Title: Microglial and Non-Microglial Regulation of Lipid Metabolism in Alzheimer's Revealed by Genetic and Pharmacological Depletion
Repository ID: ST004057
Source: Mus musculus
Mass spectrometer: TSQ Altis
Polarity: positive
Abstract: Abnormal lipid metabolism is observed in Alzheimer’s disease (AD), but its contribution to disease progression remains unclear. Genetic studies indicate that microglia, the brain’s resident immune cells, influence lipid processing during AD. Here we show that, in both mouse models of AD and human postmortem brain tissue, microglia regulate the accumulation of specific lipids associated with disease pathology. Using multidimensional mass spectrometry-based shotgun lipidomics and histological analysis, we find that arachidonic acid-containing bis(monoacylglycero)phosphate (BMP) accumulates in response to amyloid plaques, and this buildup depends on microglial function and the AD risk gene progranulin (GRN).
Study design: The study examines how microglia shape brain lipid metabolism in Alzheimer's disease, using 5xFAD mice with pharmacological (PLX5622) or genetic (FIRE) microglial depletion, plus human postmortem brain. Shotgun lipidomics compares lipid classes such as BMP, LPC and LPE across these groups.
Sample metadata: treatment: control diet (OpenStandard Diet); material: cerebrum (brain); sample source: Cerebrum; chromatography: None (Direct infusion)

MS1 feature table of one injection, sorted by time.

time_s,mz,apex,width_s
321,851.1,1.9e5,6
321,936.8,1.7e5,21
321,954.5,1.6e5,12
321,895.1,1.5e5,21
321,965.2,1.5e5,20
321,963.7,1.4e5,12
321,957.5,1.3e5,4
322,939.8,1.7e5,10
322,906.4,1.6e5,33
322,990.6,1.5e5,42
322,961.8,1.3e5,26
323,702.5,1.9e5,14
323,615.4,1.9e5,16
323,619.9,1.7e5,6
323,687.7,1.6e5,6
323,985.5,1.4e5,15
323,929.8,1.3e5,15
323,905.4,1.1e5,8
323,978.8,1.1e5,6
323,938.9,1.1e5,6
324,645.8,1.8e5,9
324,656.4,1.7e5,22
324,947.6,1.5e5,29
324,668.6,1.5e5,24
324,915.2,1.5e5,6
324,918.4,1.4e5,12
324,955.6,1.3e5,16
325,916.0,1.7e5,9
325,659.1,1.6e5,10
325,924.8,1.6e5,22
325,636.2,1.5e5,18
325,886.4,1.4e5,4
325,977.0,1.4e5,8
325,993.8,1.3e5,16
325,958.0,1.2e5,5
325,875.7,1.8e5,30
325,898.0,1.7e5,23
325,970.6,1.5e5,26
325,986.6,1.5e5,22
325,904.3,1.4e5,25
325,946.0,1.4e5,10
325,964.2,1.4e5,18
325,931.0,1.4e5,21
325,990.3,1.4e5,6
325,874.8,1.4e5,15
325,670.7,1.2e5,5
325,639.8,1.0e5,11
326,600.3,1.8e5,38
326,630.8,1.7e5,8
326,625.6,1.7e5,9
326,912.0,1.5e5,7
326,873.5,1.5e5,15
326,658.5,1.4e5,37
326,938.2,1.3e5,22
326,996.5,1.3e5,15
326,958.7,1.3e5,17
326,954.9,1.3e5,14
326,936.0,1.2e5,22
327,897.1,1.9e5,8
327,617.9,1.7e5,7
327,678.4,1.7e5,32
327,617.0,1.7e5,13
327,668.3,1.6e5,48
327,981.5,1.5e5,31
327,941.6,1.4e5,17
327,962.3,1.3e5,14
327,706.1,1.2e5,8
327,995.0,1.1e5,10
327,616.0,9.9e4,14
328,662.6,1.7e5,35
328,863.2,1.6e5,13
328,876.1,1.6e5,7
328,951.4,1.4e5,18
328,927.6,1.4e5,30
328,984.8,1.4e5,36
328,976.5,1.3e5,28
329,972.1,1.6e5,22
329,944.8,1.5e5,32
329,930.2,1.3e5,9
329,655.7,1.3e5,5
329,921.0,1.1e5,6
329,862.1,1.8e5,5
329,932.5,1.7e5,36
329,941.0,1.4e5,7
329,966.8,1.4e5,18
329,993.1,1.2e5,14
330,942.7,1.6e5,21
330,909.4,1.6e5,23
330,917.7,1.5e5,29
330,671.7,1.5e5,16
330,666.3,1.3e5,31
330,958.3,1.2e5,10
330,608.3,1.1e5,22
331,667.6,1.8e5,13
331,689.7,1.8e5,12
331,956.3,1.6e5,11
331,929.4,1.6e5,19
331,982.8,1.4e5,7
331,869.4,1.4e5,19
331,908.8,1.4e5,32
